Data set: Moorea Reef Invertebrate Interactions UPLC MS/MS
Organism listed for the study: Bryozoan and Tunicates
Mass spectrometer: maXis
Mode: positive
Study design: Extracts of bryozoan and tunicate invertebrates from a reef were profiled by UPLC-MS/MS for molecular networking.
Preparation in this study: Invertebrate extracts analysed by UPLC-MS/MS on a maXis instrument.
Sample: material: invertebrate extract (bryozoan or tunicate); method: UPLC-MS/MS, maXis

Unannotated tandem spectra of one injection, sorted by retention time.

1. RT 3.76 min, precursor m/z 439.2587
132.079:544 147.065:522 156.070:577 158.064:644 219.146:599 284.154:966 311.774:633 316.870:677 327.325:621 348.688:611 366.968:555 380.778:710 381.904:577 385.672:644 404.989:577 406.700:666 415.657:666 437.196:999

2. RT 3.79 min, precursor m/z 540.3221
129.106:360 170.978:304 173.136:329 187.072:348 199.205:329 221.090:316 387.205:323 414.000:323 419.188:329 424.483:323 428.851:391 442.822:354 446.877:999 449.219:298 462.810:298 497.266:329 501.110:335 507.489:360

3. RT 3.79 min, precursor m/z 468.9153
127.033:546 129.099:999 131.068:505 186.099:546 187.105:639 210.116:536 221.043:546 242.165:536 319.250:505 333.151:515 338.249:927 342.193:556 354.165:494 379.998:556 391.376:566 412.285:999 423.205:515 463.255:515

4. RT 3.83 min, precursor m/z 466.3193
104.112:509 110.072:470 111.124:529 124.012:490 221.031:470 224.135:490 284.220:999 306.215:500 315.169:490 336.831:529 339.905:509 345.161:460 346.411:460 383.157:470 412.278:470 412.359:450 413.026:509 423.242:460

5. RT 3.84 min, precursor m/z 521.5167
195.080:475 221.102:445 233.166:455 245.183:554 284.214:455 376.219:564 385.910:495 424.456:534 438.834:465 451.496:999 456.142:485 474.812:475 480.476:455 490.662:485 491.243:712 498.487:860 504.674:574 507.501:880

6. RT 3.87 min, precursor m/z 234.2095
77.882:467 109.104:385 110.093:394 118.087:568 120.952:422 141.918:385 150.971:422 155.078:376 158.926:376 180.939:385 182.941:422 186.186:999 198.935:431 200.942:504 216.936:422 218.201:449 218.940:486 226.081:486

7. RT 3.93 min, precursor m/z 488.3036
103.057:918 130.050:870 146.058:725 173.070:934 183.148:918 237.134:725 265.134:725 301.683:709 328.160:789 341.127:676 352.867:822 368.878:934 399.344:853 413.264:692 414.960:999 428.855:757 446.875:725 470.291:709

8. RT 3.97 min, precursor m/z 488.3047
129.100:785 149.115:767 225.068:749 227.099:874 263.876:749 282.902:857 323.124:999 324.979:928 328.149:946 366.938:785 369.885:803 388.878:946 397.376:892 397.844:785 398.900:767 401.662:857 414.336:803 441.212:803

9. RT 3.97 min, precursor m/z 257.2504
96.043:516 134.980:494 158.925:505 160.106:344 173.948:408 174.019:505 184.073:494 188.129:462 198.923:430 199.947:440 200.917:935 212.922:398 216.923:311 218.963:526 232.945:591 234.944:376 236.934:999 239.028:354

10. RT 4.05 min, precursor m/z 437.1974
55.014:282 112.112:293 150.091:319 195.102:298 217.060:230 257.097:246 314.854:235 319.922:230 332.868:267 334.856:230 340.242:225 350.875:225 359.787:246 364.955:230 372.801:241 387.897:230 422.722:246 437.194:999

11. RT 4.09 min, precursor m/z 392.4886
149.023:464 220.162:454 224.000:525 225.005:585 230.027:535 231.018:999 232.021:504 278.886:454 287.091:434 305.241:484 321.939:434 323.939:565 333.165:464 354.883:515 374.954:454 378.150:565 389.257:616 390.699:504

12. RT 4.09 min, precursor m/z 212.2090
73.913:311 76.028:311 106.966:425 112.116:317 124.972:353 125.052:287 129.140:317 133.976:999 138.964:299 153.100:305 158.976:287 172.960:293 174.980:299 176.981:353 179.951:311 186.938:317 194.905:311 195.903:293

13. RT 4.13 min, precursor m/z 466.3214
109.104:323 129.142:359 141.932:317 149.025:353 158.084:999 209.131:407 210.130:335 213.167:449 237.131:347 319.240:592 336.696:329 337.253:742 350.882:341 374.196:329 388.893:425 412.284:843 413.290:754 418.130:359

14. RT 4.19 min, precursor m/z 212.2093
93.107:477 97.955:469 100.990:433 106.963:513 112.114:858 115.969:601 119.102:893 124.975:583 129.138:460 133.976:999 142.984:601 148.947:442 152.933:433 156.981:424 158.966:460 176.983:442 179.173:424 204.944:442

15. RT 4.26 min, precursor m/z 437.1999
64.883:533 110.095:511 112.112:533 126.127:544 152.957:500 164.145:500 188.129:577 232.101:455 261.999:666 293.892:522 350.871:522 357.786:477 359.776:633 373.811:999 374.812:466 390.845:577 409.122:644 437.196:899

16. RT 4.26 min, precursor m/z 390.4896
230.017:483 231.016:999 231.062:68 232.014:375 255.797:72 276.894:98 278.885:128 291.914:71 311.932:67 321.944:175 323.942:226 325.943:84 372.933:90 373.885:74 374.927:103 375.934:143 376.963:71 377.945:82

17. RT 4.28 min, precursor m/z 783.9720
120.081:559 198.131:533 235.105:453 365.164:479 389.952:559 393.020:479 437.202:599 491.195:573 513.135:466 541.524:546 600.842:639 626.670:466 641.726:666 672.040:546 686.748:653 707.284:533 736.676:479 781.964:999

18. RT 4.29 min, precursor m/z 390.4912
187.094:226 195.973:335 197.102:169 224.105:160 230.017:999 231.015:745 232.015:435 273.158:205 276.883:238 278.882:398 284.858:169 307.145:223 321.939:296 323.938:534 325.939:208 328.059:172 329.180:169 346.189:163

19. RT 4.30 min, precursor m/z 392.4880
230.019:999 231.018:833 232.014:583 232.184:182 267.260:170 276.880:204 280.886:295 301.117:182 321.947:272 323.939:450 324.939:182 325.939:212 326.267:223 331.193:193 352.005:170 372.926:257 374.931:231 375.943:204

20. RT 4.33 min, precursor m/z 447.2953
127.002:293 153.992:244 162.075:304 163.118:255 197.166:228 253.189:255 276.912:233 278.891:255 308.932:239 323.829:293 328.268:282 337.250:288 351.031:358 373.320:233 388.418:233 389.839:310 413.871:244 447.290:999

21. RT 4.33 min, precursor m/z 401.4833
227.048:362 229.006:405 230.013:999 231.017:500 232.016:775 238.016:376 239.012:854 240.010:615 240.830:391 253.091:398 278.881:434 280.881:391 323.942:572 355.180:442 362.876:384 399.401:449 399.485:463 401.485:449

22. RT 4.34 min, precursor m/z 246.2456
103.059:274 106.086:505 111.076:380 112.992:327 122.968:351 126.122:309 146.978:309 159.038:303 173.110:339 183.224:274 192.953:303 201.946:309 203.217:291 205.075:285 211.073:285 214.929:274 228.236:606 246.246:999

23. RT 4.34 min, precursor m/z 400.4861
189.052:151 194.989:145 230.016:756 231.016:999 232.017:400 237.980:148 238.012:258 239.012:702 240.009:234 274.920:160 278.885:154 281.098:151 323.937:157 347.352:163 368.658:163 374.927:178 376.921:231 389.949:157

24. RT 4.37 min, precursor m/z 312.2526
95.075:404 135.083:365 135.928:373 146.990:365 148.075:396 174.897:349 208.982:444 227.137:380 230.927:563 243.908:436 257.725:349 258.903:769 276.908:999 277.917:396 291.969:373 294.920:373 295.278:341 297.102:365

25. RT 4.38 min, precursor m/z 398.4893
102.090:283 109.100:308 143.072:402 153.098:377 183.094:302 188.044:283 230.021:295 231.017:999 231.817:276 239.012:314 252.086:308 252.910:283 294.236:295 340.172:390 342.944:283 363.023:390 365.111:295 379.137:295

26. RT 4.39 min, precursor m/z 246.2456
100.079:339 106.086:999 107.086:231 135.049:305 142.934:220 159.119:282 171.033:305 172.109:265 175.146:254 182.027:288 182.933:277 184.205:237 193.918:260 199.048:243 202.218:440 228.235:367 228.906:277 246.242:429

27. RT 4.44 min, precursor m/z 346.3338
129.061:449 144.087:550 154.929:428 163.107:571 168.008:550 174.076:856 177.118:418 182.108:489 224.868:489 231.139:449 258.137:500 265.141:500 278.244:510 284.294:999 294.926:520 300.882:520 328.343:459 331.061:449

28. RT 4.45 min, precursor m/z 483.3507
128.880:331 180.977:305 183.121:350 220.892:350 227.170:298 253.189:298 294.233:318 301.904:363 337.243:999 347.875:331 380.063:331 389.175:370 402.858:344 408.120:370 412.286:525 412.346:298 430.284:337 430.841:331

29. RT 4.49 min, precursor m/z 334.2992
62.031:351 102.113:351 113.966:420 121.035:328 134.942:351 135.116:320 146.120:999 152.960:320 154.059:412 176.161:442 228.226:366 257.090:381 272.255:808 273.264:465 290.896:549 294.950:404 296.914:320 323.392:343

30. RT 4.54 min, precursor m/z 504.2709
121.087:838 224.028:821 245.040:767 268.223:803 269.006:856 281.898:767 288.931:749 315.847:856 329.104:785 378.262:749 379.908:785 392.183:981 408.016:874 422.808:749 442.696:999 444.321:910 470.268:803 489.816:785
